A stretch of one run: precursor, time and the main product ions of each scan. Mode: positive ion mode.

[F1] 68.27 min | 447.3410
431.213/38, 430.441/111, 429.455/226, 405.867/28, 403.322/26, 387.318/27, 363.333/23, 353.121/29, 349.277/35, 307.162/169, 289.113/999, 274.959/30, 149.062/63, 141.100/575

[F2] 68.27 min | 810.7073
751.558/56, 627.595/25, 627.516/114, 605.529/64, 603.528/64, 264.265/140, 207.995/201, 184.071/999, 164.005/34, 146.980/322, 133.084/44, 121.099/36, 120.964/40, 109.100/32

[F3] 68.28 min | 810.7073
803.134/111, 793.846/74, 793.025/233, 751.633/484, 686.718/151, 676.370/79, 648.711/272, 637.519/87, 630.733/999, 618.593/82, 502.700/186, 483.237/77, 368.953/84, 264.215/147

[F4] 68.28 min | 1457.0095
1268.869/29, 606.544/252, 605.541/260, 578.513/242, 577.510/277, 275.968/36, 274.965/999, 265.249/57, 256.955/96, 176.989/22, 109.099/29, 97.100/25, 95.085/54

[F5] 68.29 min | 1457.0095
880.576/667, 879.606/999, 878.794/98, 861.562/64, 854.760/39, 853.598/105, 852.566/714, 851.537/809, 834.600/33, 606.609/307, 605.593/328, 579.647/39, 578.557/235, 577.546/303

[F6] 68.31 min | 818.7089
801.896/370, 798.289/101, 760.624/224, 695.616/903, 673.706/999, 649.420/90, 621.355/98, 581.565/161, 565.464/107, 507.564/184, 447.540/169, 378.431/114, 365.159/114, 184.023/286

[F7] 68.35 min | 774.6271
757.370/111, 741.697/119, 732.529/147, 716.915/113, 699.574/76, 696.509/133, 658.619/144, 536.805/89, 490.439/266, 409.459/79, 408.451/73, 394.252/69, 301.120/126, 184.089/999

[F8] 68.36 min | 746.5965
729.600/40, 728.383/46, 687.590/31, 575.776/46, 519.455/91, 518.512/47, 517.442/41, 491.380/47, 490.532/135, 489.549/38, 484.444/29, 483.348/29, 185.010/137, 183.975/999

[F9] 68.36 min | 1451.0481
1434.050/224, 1433.139/192, 877.597/294, 876.471/810, 875.597/268, 874.541/582, 873.493/677, 857.585/274, 856.535/222, 855.490/351, 850.614/569, 849.639/999, 847.706/196, 602.628/190

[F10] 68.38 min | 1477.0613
1459.400/48, 901.538/51, 900.562/76, 899.518/122, 878.741/55, 877.580/146, 876.544/908, 875.493/999, 874.555/200, 873.589/271, 857.446/84, 603.614/57, 602.552/332, 601.530/330

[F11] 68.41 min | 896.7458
878.868/347, 837.781/352, 836.784/286, 751.684/386, 740.639/247, 737.749/276, 577.547/424, 551.562/999, 549.590/432, 509.479/251, 477.480/315, 467.243/427, 453.428/385, 184.101/569

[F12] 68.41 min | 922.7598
575.495/204, 491.367/70, 467.367/237, 313.270/85, 184.071/999, 155.105/154, 135.114/95, 123.115/150, 121.099/67, 119.084/94, 109.100/534, 107.084/72, 97.100/103, 95.084/258

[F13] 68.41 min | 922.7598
904.940/293, 888.781/345, 863.759/242, 764.682/282, 763.723/252, 746.661/924, 745.660/210, 735.757/435, 591.527/757, 575.473/692, 507.432/940, 491.372/396, 489.478/183, 467.424/999

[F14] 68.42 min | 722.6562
706.521/99, 705.567/830, 704.529/130, 662.553/37, 561.523/621, 465.476/44, 463.533/95, 451.476/122, 449.447/51, 439.426/59, 425.430/999, 364.306/57, 185.026/100, 184.023/218

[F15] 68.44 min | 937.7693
920.501/199, 919.775/826, 910.125/140, 906.969/91, 879.697/260, 878.717/453, 877.651/999, 876.630/144, 852.586/562, 814.598/110, 685.318/131, 680.920/95, 655.699/120, 639.438/307

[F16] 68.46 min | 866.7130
852.304/38, 850.085/38, 848.825/51, 848.005/40, 809.823/70, 808.906/40, 807.707/999, 806.613/81, 749.606/46, 683.688/100, 602.794/40, 540.345/43, 526.399/70, 342.281/38

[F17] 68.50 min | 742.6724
683.489/215, 553.502/330, 552.496/133, 525.471/492, 524.468/387, 497.440/769, 496.437/579, 495.435/186, 469.409/678, 468.406/808, 467.403/202, 184.071/999, 109.100/114, 95.084/125

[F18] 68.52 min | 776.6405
760.795/127, 758.952/313, 652.706/114, 605.540/94, 604.566/117, 593.983/177, 591.711/248, 576.699/237, 547.675/96, 521.635/257, 493.889/84, 477.502/92, 311.273/100, 184.010/999

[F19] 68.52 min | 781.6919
767.787/316, 763.749/389, 723.588/999, 722.594/685, 573.538/403, 571.645/325, 525.530/276, 510.556/242, 507.548/304, 499.493/451, 487.350/338, 471.709/306, 451.427/474, 408.679/217

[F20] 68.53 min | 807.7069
790.509/425, 789.706/999, 781.188/261, 749.636/372, 709.633/320, 683.756/441, 678.642/339, 627.706/321, 597.666/260, 541.523/302, 525.542/269, 523.561/805, 521.492/321, 497.533/836

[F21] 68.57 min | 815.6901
797.708/999, 757.695/948, 681.121/670, 628.607/492, 619.995/271, 605.210/577, 575.513/862, 572.363/300, 565.691/365, 535.415/337, 462.817/334, 282.105/597, 263.200/484, 184.106/586

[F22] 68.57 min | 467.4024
467.402/980, 239.233/124, 211.203/61, 183.172/106, 165.161/42, 155.141/446, 155.105/26, 151.146/25, 137.130/239, 123.115/212, 111.115/65, 109.100/553, 97.100/169, 95.084/999

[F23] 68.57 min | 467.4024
450.368/51, 449.373/53, 239.211/999, 221.277/72, 211.187/433, 183.143/311, 165.171/54, 155.089/829, 151.191/50, 137.098/249, 127.124/58, 125.128/60, 123.052/188, 109.078/234

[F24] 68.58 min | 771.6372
771.635/999, 577.511/273, 549.479/169, 521.448/181, 515.400/118, 495.433/151, 493.417/276, 489.385/141, 467.402/417, 184.070/675, 155.141/122, 109.100/261, 97.100/135, 95.084/450

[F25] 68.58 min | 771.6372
712.619/72, 599.558/999, 577.562/144, 571.510/585, 549.602/81, 543.489/596, 521.589/92, 517.475/363, 515.456/671, 495.535/53, 493.467/83, 489.453/855, 467.472/100, 184.010/55

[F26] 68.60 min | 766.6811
577.510/675, 549.480/378, 521.448/469, 495.433/336, 493.418/819, 467.402/999, 265.249/145, 239.233/106, 155.141/126, 137.130/88, 123.115/98, 109.100/189, 97.100/96, 95.084/292

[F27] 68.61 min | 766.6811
749.680/189, 605.589/60, 578.231/21, 577.568/767, 549.541/411, 523.537/74, 521.527/428, 495.513/394, 493.502/606, 467.494/999, 465.480/33, 439.470/43

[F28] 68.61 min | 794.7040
605.532/119, 604.528/62, 577.505/86, 523.455/189, 522.452/150, 495.425/232, 494.420/336, 493.418/92, 184.070/999, 146.980/103, 121.100/60, 109.100/94, 97.100/60, 95.084/127

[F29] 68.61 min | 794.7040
777.723/581, 735.536/320, 605.560/436, 604.586/260, 577.529/435, 576.511/243, 549.502/292, 548.548/163, 523.493/608, 522.500/522, 521.656/229, 495.456/969, 494.435/999, 493.455/345

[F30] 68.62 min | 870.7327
858.891/198, 853.111/455, 852.207/682, 838.582/254, 724.796/172, 687.812/182, 674.667/255, 614.805/214, 613.481/207, 587.656/231, 570.622/276, 492.386/291, 321.301/172, 183.983/999

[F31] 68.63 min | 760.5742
743.499/233, 742.652/162, 741.691/174, 662.546/119, 646.642/125, 577.326/106, 559.639/149, 531.679/179, 517.511/247, 504.584/255, 503.406/123, 313.270/138, 298.118/115, 184.040/999

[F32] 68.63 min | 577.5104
577.510/203, 265.249/102, 239.233/73, 149.130/174, 137.131/99, 135.115/352, 123.115/273, 121.100/363, 111.115/161, 109.100/642, 107.084/160, 97.100/435, 95.084/999, 93.069/161

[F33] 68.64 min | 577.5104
503.510/94, 321.367/220, 313.279/231, 266.262/133, 265.217/999, 247.216/279, 239.199/396, 237.286/47, 165.156/56, 151.152/71, 149.103/48, 137.116/53, 135.125/85, 121.145/48

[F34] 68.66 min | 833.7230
186.075/155, 185.074/242, 184.071/999, 124.998/21

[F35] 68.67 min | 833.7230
818.876/375, 817.994/450, 816.572/934, 813.623/598, 776.380/393, 710.709/374, 709.903/527, 653.123/386, 623.178/532, 577.636/495, 576.614/999, 551.550/581, 537.098/594, 327.116/536

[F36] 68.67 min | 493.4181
493.418/999, 265.249/179, 247.238/95, 155.141/435, 149.130/152, 137.131/234, 135.115/376, 123.115/174, 121.100/350, 111.115/141, 109.100/528, 107.084/123, 97.100/303, 95.084/972

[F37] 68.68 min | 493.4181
419.507/85, 321.339/208, 285.289/68, 265.256/999, 257.232/72, 247.202/294, 237.250/258, 229.208/128, 155.088/413, 149.102/65, 137.122/85, 135.157/112, 121.131/88, 109.067/77

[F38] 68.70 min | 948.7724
601.510/121, 493.380/120, 184.070/999, 149.131/127, 135.115/213, 125.094/120, 121.100/244, 119.084/136, 109.100/817, 107.084/192, 97.100/255, 95.084/598, 93.068/232, 91.053/170

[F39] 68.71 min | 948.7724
889.856/161, 790.705/233, 789.697/405, 771.636/191, 761.683/454, 677.643/183, 617.706/172, 603.544/321, 601.633/999, 600.650/145, 509.453/175, 507.472/404, 493.515/657, 491.428/420

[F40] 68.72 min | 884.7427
868.261/256, 867.041/284, 866.113/999, 827.064/276, 825.889/268, 813.772/245, 631.593/469, 629.650/321, 627.549/356, 605.674/756, 603.520/992, 601.531/490, 311.065/226, 184.123/375

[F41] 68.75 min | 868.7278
851.925/220, 850.916/962, 850.249/270, 846.663/338, 825.502/406, 809.665/523, 808.738/999, 745.523/262, 699.010/254, 612.612/409, 601.196/236, 538.549/235, 537.782/220, 464.447/337

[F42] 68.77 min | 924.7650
907.001/878, 865.671/939, 864.597/536, 827.729/803, 643.641/497, 642.580/999, 641.698/738, 619.649/940, 577.589/376, 546.443/430, 520.483/476, 492.497/918, 464.374/613, 306.053/377

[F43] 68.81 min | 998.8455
817.850/63, 634.590/64, 537.516/215, 350.918/65, 339.283/154, 313.269/999, 265.249/127, 229.100/69, 207.959/86, 184.071/299, 132.057/59, 109.100/70, 95.084/87, 90.120/62

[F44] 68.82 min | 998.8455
981.082/130, 980.143/128, 967.217/30, 963.855/138, 938.703/59, 739.686/126, 581.536/62, 563.599/137, 555.516/514, 537.497/999, 535.701/39, 427.304/193, 401.382/42, 313.312/311

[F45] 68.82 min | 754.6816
537.480/310, 523.464/438, 509.449/999, 495.433/653, 481.418/693, 467.403/125, 239.233/93, 211.202/152, 137.131/96, 123.115/188, 111.115/89, 109.100/323, 97.100/147, 95.084/362

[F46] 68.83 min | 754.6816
736.807/35, 736.065/31, 695.561/26, 565.552/73, 551.582/47, 537.515/318, 523.518/428, 509.501/999, 495.474/596, 481.475/607, 467.481/119, 392.316/21

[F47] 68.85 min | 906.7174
888.774/301, 887.859/290, 863.839/172, 847.730/999, 846.996/386, 765.806/203, 723.644/182, 677.599/125, 647.692/142, 623.672/116, 592.516/109, 297.356/111, 283.347/163, 184.028/890

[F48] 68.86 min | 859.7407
186.075/135, 185.074/188, 184.070/999, 124.998/26

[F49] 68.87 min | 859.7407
843.737/426, 842.937/341, 825.091/52, 801.664/64, 719.782/999, 719.002/93, 675.688/101, 607.538/61, 604.531/53, 603.665/51, 575.788/60, 561.393/93, 476.462/59, 184.088/210

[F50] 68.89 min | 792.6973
775.702/274, 631.655/174, 603.625/291, 577.559/257, 575.546/504, 549.481/439, 547.546/494, 523.595/240, 521.490/743, 519.498/595, 495.477/999, 493.428/657, 491.444/165, 467.515/91

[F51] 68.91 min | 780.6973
763.643/290, 721.461/160, 591.439/117, 577.670/175, 563.500/240, 549.522/433, 537.549/129, 535.470/515, 523.706/123, 521.553/179, 509.539/999, 507.451/384, 495.548/99, 481.502/574

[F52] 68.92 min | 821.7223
523.453/107, 522.447/87, 185.074/166, 184.070/999, 146.979/108, 135.115/159, 123.115/163, 121.099/214, 110.103/136, 109.100/312, 107.084/107, 97.100/157, 96.088/173, 95.084/456

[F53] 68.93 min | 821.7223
804.728/999, 786.811/133, 604.558/208, 603.578/170, 577.600/135, 576.518/268, 575.536/229, 550.577/268, 549.524/285, 548.553/250, 524.543/195, 523.612/247, 522.596/330, 521.522/218

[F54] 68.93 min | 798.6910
740.550/34, 594.580/31, 311.058/61, 295.064/20, 266.984/22, 185.074/119, 184.070/999, 146.980/37

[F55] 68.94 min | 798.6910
781.842/156, 770.721/280, 757.874/189, 740.574/999, 696.172/167, 626.462/171, 599.577/217, 578.691/144, 572.426/305, 571.526/269, 547.392/606, 543.661/150, 542.435/150, 515.652/135

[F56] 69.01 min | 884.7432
869.578/409, 868.740/999, 855.114/209, 853.697/205, 829.202/209, 827.776/195, 763.760/202, 629.552/220, 604.461/213, 602.499/224, 601.688/458, 513.451/198, 474.167/191, 323.346/457

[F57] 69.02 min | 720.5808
703.658/30, 702.796/66, 701.997/33, 594.504/25, 579.552/35, 184.873/23, 184.028/999

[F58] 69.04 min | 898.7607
881.773/76, 864.935/128, 756.748/69, 740.803/76, 722.741/361, 721.787/208, 711.750/188, 627.675/73, 579.581/82, 551.553/999, 483.424/137, 467.378/450, 465.442/287, 184.055/207

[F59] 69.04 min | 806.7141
589.510/160, 575.494/94, 561.479/190, 547.463/107, 535.464/328, 521.448/270, 509.448/106, 507.432/375, 186.075/105, 185.074/216, 184.071/999, 121.099/82, 109.100/128, 95.084/173

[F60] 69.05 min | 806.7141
789.809/477, 788.477/199, 774.701/159, 771.924/231, 763.616/169, 760.853/421, 683.436/184, 682.674/238, 561.663/317, 554.316/270, 535.459/340, 521.491/999, 509.461/399, 493.546/172

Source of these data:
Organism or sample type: Homo sapiens
Mass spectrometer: LTQ Orbitrap Velos
Study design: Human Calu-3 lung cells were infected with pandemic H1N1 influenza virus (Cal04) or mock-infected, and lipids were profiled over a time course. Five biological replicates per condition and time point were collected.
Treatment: pandemic H1N1 influenza virus (Cal04)
Method: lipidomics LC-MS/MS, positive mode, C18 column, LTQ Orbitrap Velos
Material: cultured lung cells, lipid extract
Strain: Calu-3
Extract: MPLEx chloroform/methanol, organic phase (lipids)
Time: 36 h
Project: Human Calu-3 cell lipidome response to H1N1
